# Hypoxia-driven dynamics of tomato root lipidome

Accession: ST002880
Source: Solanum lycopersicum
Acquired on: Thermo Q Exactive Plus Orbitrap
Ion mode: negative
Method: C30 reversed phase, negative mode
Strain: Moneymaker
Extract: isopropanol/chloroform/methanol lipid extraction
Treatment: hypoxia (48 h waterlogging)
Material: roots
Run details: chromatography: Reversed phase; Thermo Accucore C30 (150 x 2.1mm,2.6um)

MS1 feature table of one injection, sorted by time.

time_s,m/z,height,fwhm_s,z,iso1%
1473,127.0387,6.5e4,12,-,-
1474,256.9062,6.5e4,22,-,-
1474,112.9803,1.9e5,15,-,-
1474,112.9808,1.6e5,5,-,-
1476,113.0233,2.2e5,3,-,-
1477,873.6830,7.3e4,5,1,63
1478,239.0595,7.5e4,5,-,-
1478,116.9197,5.3e5,3,1,10
1479,114.9885,1.4e5,49,-,-
1481,842.6645,7.0e4,7,1,63
1482,117.9350,5.1e5,8,-,-
1482,145.0495,2.2e5,23,-,-
1482,131.9144,1.2e5,51,-,-
1482,127.0387,8.4e4,536,-,-
1484,627.5723,5.2e5,8,1,50
1484,114.9327,2.0e5,64,-,-
1484,118.9352,7.5e4,34,-,-
1485,117.9350,5.1e5,5,-,-
1485,112.9453,2.0e5,12,-,-
1486,145.9225,5.2e5,35,-,-
1486,156.9800,3.7e5,43,-,-
1486,133.9223,2.4e5,36,-,-
1486,112.9808,2.1e5,22,-,-
1486,112.9801,2.0e5,24,-,-
1486,130.9277,1.1e5,36,-,-
1486,117.9273,4.4e5,87,1,9
1486,113.9249,2.8e5,36,-,-
1486,213.9101,2.5e5,31,1,14
1486,117.9177,1.7e5,36,-,-
1487,118.9228,2.6e5,31,-,-
1487,113.0234,2.3e5,3,-,-
1487,142.9278,2.2e5,34,-,-
1487,134.9205,6.1e4,16,-,-
1488,189.9204,1.8e5,73,-,-
1489,101.9323,1.6e5,35,-,-
1489,118.9255,1.4e5,36,-,-
1489,112.9457,1.9e5,9,-,-
1492,885.6826,3.4e5,6,1,64
1492,433.3687,2.9e5,41,1,32
1493,146.9223,1.4e5,26,-,-
1493,873.6826,1.1e5,8,1,55
1495,180.9723,1.2e5,31,-,-
1495,589.5566,7.2e4,5,1,46
1496,294.9503,2.4e5,11,1,12
1496,113.0228,2.4e5,9,-,-
1496,210.9159,1.3e5,33,-,-
1496,334.8547,1.2e5,33,-,-
1496,319.8726,8.9e4,7,-,-
1496,317.0058,7.5e4,20,-,-
1496,332.8549,6.9e4,9,-,-
1496,284.8671,6.8e4,33,-,-
1497,197.9625,2.6e5,12,-,-
1497,280.8983,2.3e5,5,1,11
1498,258.9007,5.5e5,31,-,-
1498,271.0160,3.9e5,20,1,6
1498,290.8657,1.1e5,34,-,-
1498,287.8661,7.0e4,33,-,-
1499,116.9195,5.7e5,13,-,-
1499,117.9350,5.1e5,6,-,-
1499,200.8582,2.2e5,10,-,-
1499,336.8556,2.0e5,9,-,-
1499,333.8560,1.3e5,9,-,-
1499,259.9006,1.2e5,31,-,-
1499,330.8569,1.0e5,10,-,-
1499,335.8560,9.7e4,10,-,-
1499,338.8576,6.8e4,11,-,-
1499,299.9191,6.4e4,33,-,-
1502,722.4711,7.9e4,5,2,88
1504,112.9448,1.6e5,6,-,-
1505,145.0495,2.2e5,22,-,-
1506,117.9349,2.9e5,4,-,-
1506,135.8935,8.0e4,22,-,-
1506,136.8904,2.1e5,48,-,-
1506,112.9462,1.5e5,8,-,-
1506,313.0786,1.1e5,6,1,16
1507,113.0231,2.2e5,12,-,-
1507,239.0594,1.5e5,6,-,-
1507,165.0399,9.2e4,5,-,-
1507,223.0279,6.3e4,6,-,-
1508,116.9195,3.9e5,4,-,-
1512,222.8777,5.3e5,9,-,-
1512,149.9357,4.9e5,209,-,-
1512,117.9350,4.0e5,10,-,-
1512,220.8770,3.5e5,8,-,-
1512,216.8791,3.4e5,8,-,-
1512,219.8782,3.0e5,9,-,-
1512,174.9552,2.9e5,291,-,-
1512,899.6986,2.2e5,7,1,69
1512,224.8798,2.2e5,8,-,-
1512,221.8783,2.0e5,9,-,-
1512,218.8774,1.9e5,9,-,-
1512,146.9224,1.6e5,17,-,-
1512,190.8876,1.4e5,9,-,-
1512,103.0386,1.3e5,40,-,-
1512,147.9201,1.0e5,175,-,-
1512,188.8869,1.0e5,8,-,-
1512,184.8890,1.0e5,8,1,23
1512,235.0847,9.8e4,224,1,12
1512,187.8880,9.2e4,9,-,-
1512,341.8573,8.8e4,11,-,-
1512,148.9177,8.6e4,194,-,-
1512,159.8928,8.0e4,10,-,-
1512,342.8548,7.7e4,9,-,-
1512,293.0492,6.4e4,5,-,-
1512,163.8393,6.4e4,6,-,-
1513,116.9195,4.4e5,14,-,-
1513,197.9625,4.2e5,6,-,-
1513,146.9648,8.3e4,7,-,-
1513,196.9211,7.0e4,327,-,-
1513,190.8585,6.2e4,7,-,-
1517,146.9223,1.5e5,7,-,-
1517,887.6984,5.3e5,6,1,52
1518,731.6350,2.1e5,6,1,56
1518,856.6802,1.3e5,6,1,49
1519,639.5725,6.4e4,7,1,37
1521,113.0232,2.1e5,4,-,-
1521,112.9800,1.9e5,21,-,-
1522,158.9898,1.0e5,20,-,-
1522,667.6037,2.0e5,7,1,60
1523,116.9195,5.3e5,12,-,-
1523,117.9349,4.5e5,11,-,-
1523,114.9884,1.5e5,71,-,-
1523,332.8549,7.1e4,16,-,-
1523,335.8560,6.9e4,16,-,-
1524,258.9007,4.2e5,16,-,-
1524,160.9173,2.5e5,85,-,-
1524,200.8581,1.8e5,15,-,-
1524,336.8556,1.6e5,17,1,14
1524,290.8657,1.4e5,27,-,-
1524,182.9878,1.2e5,206,-,-
1524,333.8559,1.1e5,16,-,-
1524,330.8569,1.1e5,17,-,-
1526,288.8648,9.5e4,17,-,-
1526,317.0057,7.7e4,14,-,-
1527,294.9503,2.8e5,9,1,11
1527,213.9101,2.3e5,25,-,-
1527,334.8547,1.4e5,16,-,-
1527,287.8661,9.7e4,25,-,-
1527,214.9087,7.0e4,18,-,-
1527,243.9529,6.7e4,7,-,-
1528,280.8982,2.3e5,9,1,14
1528,338.8576,6.2e4,19,-,-
1529,112.9452,2.0e5,16,-,-
1529,112.9802,1.8e5,12,-,-
1530,271.0160,5.1e5,14,1,6
1530,210.9158,1.4e5,16,-,-
1530,259.9006,1.1e5,16,-,-
1530,319.8726,7.4e4,9,-,-
1530,239.0595,8.0e4,5,-,-
1531,117.9349,4.1e5,4,-,-
1531,112.9874,1.7e5,23,-,-
1531,284.8671,8.4e4,27,-,-
1533,116.9195,5.0e5,31,-,-
1533,113.0229,2.3e5,6,-,-
1534,212.8491,1.9e5,33,-,-
1534,210.8483,1.4e5,21,-,-
1534,206.8502,1.2e5,33,-,-
1534,150.8885,6.5e4,24,-,-
1534,208.8481,9.5e4,12,-,-
1535,214.8459,6.2e4,33,-,-
1536,113.0235,2.2e5,4,-,-
1536,211.8501,6.9e4,10,-,-
1536,112.9460,2.0e5,6,-,-
1536,112.9800,1.8e5,10,-,-
1536,882.6961,8.7e4,5,1,62
1537,145.0495,2.1e5,21,-,-
1537,103.0386,1.5e5,56,-,-
1541,913.7142,4.2e5,6,1,62
1541,146.9223,1.2e5,25,-,-
1544,887.6983,1.6e5,6,1,59
1544,209.8492,1.3e5,24,-,-
1544,214.8510,8.1e4,33,-,-
1546,112.9803,1.9e5,18,-,-
1546,336.8556,1.5e5,10,1,14
1546,330.8570,9.1e4,10,-,-
1546,335.8561,8.0e4,10,-,-
1547,258.9007,3.4e5,10,-,-
1548,200.8582,1.3e5,10,-,-
1548,334.8547,1.0e5,10,-,-
1548,333.8560,9.1e4,10,-,-
1548,259.9006,7.6e4,9,-,-
1548,332.8550,6.1e4,10,-,-
1549,117.9350,3.7e5,22,-,-
1549,112.9803,2.1e5,25,-,-
1550,113.0227,2.3e5,14,-,-
1550,239.0595,1.7e5,7,-,-
1550,313.0787,1.5e5,5,-,-
1550,243.9529,1.0e5,9,-,-
1550,165.0399,9.6e4,5,-,-
1552,341.8574,9.5e4,12,-,-
1552,159.8928,9.1e4,33,-,-
1552,189.8882,7.6e4,16,-,-
1554,145.0495,2.5e5,25,-,-
1554,146.9224,1.6e5,16,-,-
1554,163.8393,1.5e5,11,-,-
1554,165.8363,1.5e5,11,-,-
1554,264.9344,1.1e5,11,-,-
1554,183.8970,1.1e5,12,-,-
1554,190.8585,9.1e4,14,-,-
1554,173.8682,8.5e4,9,-,-
1554,129.9745,8.3e4,12,-,-
1554,224.9988,6.5e4,6,-,-
1554,127.0363,6.3e4,6,-,-
1555,293.0492,1.3e5,11,1,10
1555,170.8323,1.2e5,13,-,-
1555,241.8563,1.1e5,13,-,-
1555,128.0340,8.9e4,339,-,-
1555,251.8852,8.8e4,13,-,-
1555,144.0266,8.4e4,13,-,-
1555,243.8534,7.4e4,13,-,-
1555,175.8653,6.5e4,9,-,-
1555,168.8352,6.3e4,14,-,-
1557,261.9142,2.2e5,19,-,-
1557,112.9448,1.9e5,19,-,-
1557,146.9648,1.4e5,13,-,-
1557,195.0243,1.2e5,11,-,-
1557,260.9163,1.1e5,71,-,-
1557,342.8549,8.8e4,14,-,-
1557,192.8558,7.3e4,12,-,-
1558,294.9503,4.4e5,10,1,13
1558,280.8983,3.7e5,10,1,12
1558,154.9726,1.7e5,11,-,-
1560,913.7142,2.4e5,5,1,70
1560,319.8726,7.2e4,19,-,-
1560,927.7294,7.1e4,5,1,48
1561,116.9197,3.3e5,4,-,-
1561,113.0225,1.9e5,4,-,-
1561,901.7145,7.1e4,7,1,48
1564,336.8556,1.5e5,27,-,-
1565,113.0231,2.4e5,15,-,-
1566,212.8491,2.5e5,26,-,-
1566,136.8904,2.1e5,26,-,-
1566,313.0786,6.4e4,5,-,-
1567,210.8484,1.7e5,24,-,-
1567,209.8493,1.7e5,24,-,-
1567,206.8502,1.5e5,26,-,-
1567,208.8482,1.2e5,26,-,-
1567,239.0594,1.1e5,5,-,-
1567,211.8501,8.7e4,24,-,-
1567,196.8782,7.6e4,11,-,-
1570,214.8459,8.2e4,26,-,-
1571,214.8510,1.1e5,24,-,-
1572,333.8560,8.8e4,27,-,-
1574,927.7301,2.4e5,8,1,65
1574,138.0184,1.6e5,65,-,-
1574,335.8561,7.0e4,26,-,-
1575,146.9224,1.3e5,13,-,-
1575,334.8547,1.0e5,27,-,-
1575,695.6350,7.9e4,6,1,54
1577,145.0495,2.3e5,66,-,-
1577,112.9802,1.8e5,24,-,-
1577,158.9899,9.8e4,43,-,-
1577,143.0702,6.6e4,835,-,-
1578,112.9442,1.2e5,7,-,-
1578,114.9885,1.4e5,29,-,-
1580,915.7299,2.5e5,6,1,59
1580,135.8935,7.9e4,26,-,-
1581,146.9220,1.2e5,4,-,-
1581,239.0595,1.0e5,4,-,-
1581,313.0788,8.0e4,5,1,28
1582,330.8570,8.9e4,27,1,11
1584,117.9350,3.5e5,16,-,-
1584,112.9883,2.1e5,56,-,-
1584,112.9455,2.1e5,14,-,-
1584,112.9806,1.8e5,30,-,-
1584,112.9808,1.6e5,5,-,-
1584,259.9006,7.8e4,30,-,-
1585,294.9503,3.6e5,16,1,12
1585,280.8984,3.1e5,14,1,12
1585,317.0058,9.7e4,9,-,-
1585,243.9529,8.7e4,8,-,-
1585,234.9236,6.4e4,13,-,-
1589,154.9726,2.6e5,11,-,-
1589,927.7302,2.2e5,6,1,45
1589,190.8876,1.9e5,14,-,-
1589,162.8924,1.8e5,14,-,-
1589,195.0243,1.7e5,11,-,-
1589,264.9345,1.7e5,11,-,-
1589,146.9225,1.6e5,20,-,-
1589,188.8870,1.4e5,13,-,-
1589,187.8880,1.3e5,14,-,-
1589,129.9745,1.3e5,12,-,-
1589,146.9648,1.2e5,14,-,-
1589,397.8890,1.0e5,12,-,-
1589,183.8971,1.0e5,11,-,-
1589,144.0267,1.0e5,12,-,-
1589,243.8534,1.0e5,12,-,-
1589,186.8873,9.5e4,12,-,-
1589,329.9016,9.0e4,14,-,-
1589,157.0108,8.3e4,12,-,-
1589,251.8853,8.2e4,13,-,-
1589,192.8897,8.0e4,14,-,-
1589,342.8550,7.7e4,14,-,-
1589,161.8930,6.9e4,16,-,-
1589,164.8945,6.3e4,18,-,-
1590,293.0492,1.5e5,11,-,-
1590,272.0195,7.7e4,13,-,-
1592,799.6975,1.4e5,6,1,51
1592,159.8929,9.7e4,16,-,-
1593,168.8353,1.1e5,12,-,-
1593,224.9989,7.8e4,11,-,-
1594,220.8770,4.6e5,14,-,-
1594,219.8782,4.5e5,14,-,-
1594,216.8791,3.8e5,17,-,-
1594,224.8799,2.9e5,14,-,-
1594,221.8783,2.7e5,14,-,-
1594,218.8775,2.6e5,13,-,-
1594,163.8393,2.4e5,9,-,-
1594,239.0595,2.3e5,5,-,-
1594,165.8364,2.1e5,11,-,-
1594,170.8323,1.8e5,11,-,-
1594,313.0787,1.6e5,5,-,-
1594,241.8563,1.4e5,12,-,-
1594,190.8586,1.3e5,11,-,-
1594,184.8890,1.2e5,14,1,22
1594,160.8916,1.1e5,18,-,-
1594,165.0399,1.1e5,5,-,-
1594,173.8682,1.0e5,11,-,-
1594,156.8938,9.6e4,15,-,-
1594,192.8557,8.2e4,11,-,-
1594,127.0364,7.9e4,11,-,-
1594,172.8292,7.5e4,11,-,-
1594,189.8882,7.3e4,14,-,-
1594,175.8653,7.0e4,11,-,-
1594,158.8921,6.6e4,13,-,-
1594,167.8334,6.5e4,9,-,-
1599,683.6349,4.0e5,5,1,50
1600,112.9802,1.5e5,13,-,-
1601,915.7298,3.6e5,5,1,62
1601,113.0224,1.9e5,4,-,-
1601,112.9802,1.8e5,19,-,-
1603,112.9458,2.0e5,37,-,-
1605,117.9350,3.0e5,19,-,-
1605,929.7457,1.5e5,7,1,47
1605,239.0595,1.1e5,7,-,-
1605,313.0788,8.9e4,7,-,-
1607,116.9197,2.6e5,6,-,-
1607,154.9725,1.4e5,8,-,-
1607,293.0492,8.6e4,6,-,-
1607,272.0194,7.5e4,8,-,-
1607,264.9344,7.3e4,6,-,-
1609,280.8983,3.6e5,9,1,13
1609,146.9648,1.9e5,8,-,-
1609,165.8364,1.1e5,8,-,-
1609,163.8393,1.1e5,6,-,-
1609,195.0243,1.1e5,8,-,-
1609,146.9224,9.5e4,13,-,-
1609,243.9529,9.3e4,12,-,-
1609,144.0266,7.6e4,6,-,-
1609,129.9745,7.3e4,6,-,-
1612,103.0386,1.5e5,56,-,-
1612,158.9899,1.1e5,164,-,-
1613,941.7450,4.4e5,6,1,63
1614,929.7454,1.7e5,6,1,61
1614,434.3721,7.1e4,12,-,-
1615,313.0787,7.2e4,5,-,-
1616,113.0231,2.4e5,11,-,-
1617,258.9007,2.6e5,27,-,-
1617,112.9803,2.1e5,11,-,-
1617,112.9444,1.5e5,12,-,-
1617,334.8547,9.5e4,8,-,-
1619,117.9350,3.4e5,25,-,-
1619,112.9883,2.0e5,13,-,-
1619,112.9804,1.8e5,12,-,-
1619,317.0058,8.9e4,7,-,-
1619,259.9007,6.8e4,7,-,-
1622,154.9725,3.3e5,8,-,-
1622,186.8872,6.2e4,11,-,-
1624,222.8777,4.8e5,22,-,-
1624,219.8781,3.2e5,8,-,-
1624,195.0243,1.9e5,12,-,-
1624,929.7452,1.8e5,6,1,66
1624,190.8875,1.5e5,22,-,-
1624,163.8392,1.4e5,6,-,-
1624,165.8363,1.2e5,6,-,-
1624,264.9343,1.2e5,6,-,-
1624,129.9745,9.6e4,10,-,-
1624,168.8352,8.7e4,21,-,-
1624,293.0491,8.3e4,7,-,-
1624,172.8291,8.2e4,8,-,-
1624,196.8782,7.8e4,8,-,-
1624,144.0266,7.4e4,10,-,-
1626,239.0594,1.9e5,6,-,-
1626,313.0786,1.2e5,6,-,-
1626,146.9224,9.6e4,12,-,-
1626,165.0398,7.8e4,6,-,-
1626,223.0279,6.2e4,6,-,-
1631,112.9895,7.3e4,11,-,-
1633,112.9802,1.9e5,32,-,-
1633,112.9802,1.7e5,19,-,-
1633,317.0058,8.5e4,13,-,-
1633,146.9224,8.3e4,17,-,-
1634,955.7608,4.2e5,7,1,65
1634,113.0227,2.3e5,8,-,-
1634,239.0596,1.3e5,6,-,-
1634,313.0786,1.1e5,6,-,-
1637,241.8563,1.4e5,21,-,-
1637,243.8534,9.4e4,21,-,-
1639,280.8983,3.3e5,21,1,12
1639,384.9353,1.2e5,9,-,-
